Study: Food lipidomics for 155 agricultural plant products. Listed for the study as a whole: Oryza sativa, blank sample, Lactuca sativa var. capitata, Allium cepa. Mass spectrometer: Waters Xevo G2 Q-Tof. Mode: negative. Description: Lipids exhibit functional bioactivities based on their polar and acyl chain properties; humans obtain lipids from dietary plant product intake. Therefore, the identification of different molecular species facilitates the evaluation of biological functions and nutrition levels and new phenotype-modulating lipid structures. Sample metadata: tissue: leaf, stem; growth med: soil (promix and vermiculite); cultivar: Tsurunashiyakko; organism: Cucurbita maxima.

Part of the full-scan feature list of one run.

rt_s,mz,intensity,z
438,533.530,3.3e2,-
438,137.024,1.9e2,-
439,697.486,5.8e2,-
439,324.710,3.4e2,-
439,257.825,2.6e2,-
439,219.850,3.5e2,-
439,1397.941,3.0e2,-
440,937.544,4.7e2,-
440,768.417,2.8e2,-
440,692.436,4.6e2,-
440,896.646,3.0e2,-
440,100.938,3.0e2,-
440,954.525,3.2e2,-
440,694.472,3.9e2,-
440,533.529,2.5e2,-
441,146.873,3.5e2,-
441,767.425,2.9e2,-
441,896.629,2.7e2,-
441,137.008,2.1e2,-
441,123.060,2.0e2,-
441,508.528,5.6e2,-
441,106.040,3.0e2,-
441,508.517,6.3e2,-
441,1443.953,2.3e2,-
441,897.644,2.3e2,-
442,697.480,3.7e2,-
442,182.838,2.5e2,-
442,221.845,3.5e2,-
442,789.410,1.9e2,-
442,219.847,5.6e2,-
442,672.468,5.3e2,-
442,142.885,4.4e2,-
442,322.720,3.7e2,-
442,187.943,2.0e2,-
443,142.881,3.8e2,-
443,941.751,2.9e2,1
443,320.726,3.3e2,-
443,697.472,5.2e2,-
444,938.533,4.2e2,-
444,673.484,3.0e2,-
444,896.636,2.7e2,-
444,162.842,2.5e2,-
445,148.055,2.9e2,-
445,255.822,2.5e2,-
445,199.808,4.7e2,-
445,754.422,2.7e2,-
445,941.743,2.6e2,-
445,195.809,6.2e2,-
445,320.723,2.8e2,-
445,791.413,2.3e2,-
445,1445.944,2.0e2,-
446,144.882,3.9e2,-
446,767.428,2.5e2,-
446,282.915,2.2e2,-
446,791.399,2.0e2,-
446,737.430,2.0e2,-
447,148.054,7.7e2,-
447,769.442,2.2e2,-
447,106.041,4.1e2,-
447,195.813,7.6e2,-
447,124.053,2.6e2,-
448,136.053,3.3e2,-
448,951.521,5.4e2,-
448,162.841,2.2e2,-
448,157.931,2.1e2,-
448,697.472,3.0e2,-
448,169.875,3.2e2,-
449,990.795,2.3e2,-
449,672.467,4.6e2,-
449,801.542,2.2e2,-
450,975.807,4.0e2,-
450,673.478,2.8e2,-
450,158.975,5.7e2,-
450,137.010,2.0e2,-
450,124.054,3.8e2,-
450,792.415,2.7e2,-
450,255.819,2.5e2,-
451,148.056,2.4e2,-
451,938.519,4.0e2,-
451,767.420,3.2e2,-
451,322.710,2.6e2,-
451,695.467,5.8e2,-
451,991.805,2.4e2,-
451,672.479,6.3e2,-
451,137.034,2.1e2,-
452,199.806,6.2e2,-
452,944.760,4.5e2,-
452,322.716,3.7e2,-
452,699.499,3.5e2,-
452,933.727,2.3e2,-
452,896.658,1.9e2,-
453,943.768,6.3e2,-
453,854.570,2.8e2,-
453,952.522,2.6e2,-
453,320.720,5.5e2,-
453,221.845,4.0e2,-
454,938.524,4.9e2,1
454,696.464,3.7e2,-
454,800.549,3.0e2,-
454,869.616,2.2e2,-
